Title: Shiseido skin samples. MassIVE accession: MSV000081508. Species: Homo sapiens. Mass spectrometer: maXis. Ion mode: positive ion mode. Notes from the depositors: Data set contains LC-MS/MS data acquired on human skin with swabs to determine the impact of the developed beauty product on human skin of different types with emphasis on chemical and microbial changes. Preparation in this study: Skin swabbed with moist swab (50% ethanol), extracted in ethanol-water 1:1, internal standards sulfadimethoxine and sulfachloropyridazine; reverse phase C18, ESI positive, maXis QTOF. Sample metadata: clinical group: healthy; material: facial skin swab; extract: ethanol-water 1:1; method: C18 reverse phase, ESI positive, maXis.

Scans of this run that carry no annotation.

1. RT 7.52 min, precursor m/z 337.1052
* 337.1061 100
* 335.2481 9
* 321.3133 20
* 316.6892 10
* 316.3509 3
* 295.0655 16
* 242.1510 3

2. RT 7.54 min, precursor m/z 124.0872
* 124.0870 100
* 124.0419 15

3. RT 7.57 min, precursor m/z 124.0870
* 124.0880 100
* 107.0585 11

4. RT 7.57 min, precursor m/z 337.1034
* 337.1074 100
* 335.1750 4
* 319.2921 13
* 317.2141 11
* 313.1510 13
* 310.0416 17
* 301.1922 10
* 261.1115 7
* 240.9029 10
* 195.0934 13
* 146.1117 9

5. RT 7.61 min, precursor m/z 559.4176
* 559.4181 100
* 557.3741 2
* 556.4727 3
* 556.3906 2
* 544.4366 3
* 529.3726 7
* 528.8805 2
* 511.3374 3
* 496.2773 3
* 463.3975 4
* 378.1170 3
* 375.0918 3
* 374.0961 2
* 341.3068 3
* 303.2186 2
* 302.2147 3
* 301.3578 3
* 301.2115 14
* 285.1262 3
* 283.1741 3
* 223.1182 3
* 147.1200 5

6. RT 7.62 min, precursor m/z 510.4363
* 507.3729 57
* 495.3272 42
* 493.4099 100
* 451.3766 55
* 431.2753 45
* 414.1366 35
* 381.2665 38
* 330.3008 46
* 313.2755 36
* 285.2392 38
* 285.1021 44
* 268.2227 50
* 257.0309 37
* 253.0977 42
* 249.1599 52
* 246.1458 36
* 245.1493 37
* 227.1398 47
* 184.1044 62
* 169.1912 33
* 143.1162 64
* 107.0852 63

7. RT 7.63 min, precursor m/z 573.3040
* 573.3052 100
* 571.5334 5
* 571.5059 5
* 538.0045 7
* 516.6853 5
* 453.3838 4
* 453.3504 15
* 405.2828 4
* 395.2417 6
* 369.1931 5
* 342.8639 5
* 333.2464 4
* 332.7690 4
* 331.2190 5
* 311.2934 4
* 310.2949 5
* 301.1847 4
* 221.1996 5
* 220.1340 5
* 117.9654 5
* 103.0776 4
* 95.0853 5

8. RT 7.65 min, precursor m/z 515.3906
* 515.3909 100
* 513.3586 2
* 512.4484 1
* 512.3527 2
* 495.3771 1
* 488.2114 1
* 486.3372 2
* 485.3391 2
* 473.3618 1
* 455.3336 3
* 443.3354 1
* 377.0223 2
* 371.2413 1
* 316.2896 1
* 312.3006 1
* 291.2138 1
* 285.1339 1
* 269.0529 2
* 235.1304 2
* 225.1119 2
* 183.2080 1
* 117.0906 2

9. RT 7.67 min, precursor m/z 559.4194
* 559.4136 100
* 557.3881 41
* 556.3839 37
* 544.3907 30
* 499.2669 34
* 403.2564 57
* 357.3438 32
* 356.0711 33
* 348.2285 38
* 309.1811 31
* 275.0388 40
* 273.1223 33
* 265.1590 42
* 239.1469 35
* 227.1631 35
* 225.0540 40
* 217.0774 50
* 210.1203 36
* 177.1131 30
* 159.1166 32
* 141.1667 37
* 135.1062 42

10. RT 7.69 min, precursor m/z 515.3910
* 513.3729 100
* 512.3282 43
* 507.8508 26
* 507.3490 29
* 467.7688 32
* 454.3582 27
* 444.4070 26
* 433.2581 26
* 421.2327 52
* 412.3541 43
* 391.8548 57
* 384.3548 23
* 377.2410 30
* 372.2690 39
* 347.9644 24
* 327.2072 26
* 326.8578 25
* 251.8723 39
* 251.1667 26
* 157.0978 55
* 124.0842 39
* 81.0694 30

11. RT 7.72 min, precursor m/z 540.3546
* 540.3513 100
* 538.3781 8
* 532.0527 7
* 526.2933 5
* 522.3468 6
* 521.4049 7
* 520.7291 5
* 515.3553 6
* 447.7328 9
* 426.7358 9
* 411.0886 9
* 311.2966 15
* 307.1553 6
* 276.1992 6
* 273.1971 6
* 257.2331 8
* 242.1377 7
* 227.0520 5
* 225.0526 11
* 177.1179 8
* 133.0886 7
* 89.0689 9

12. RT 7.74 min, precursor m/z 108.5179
* 108.5159 100
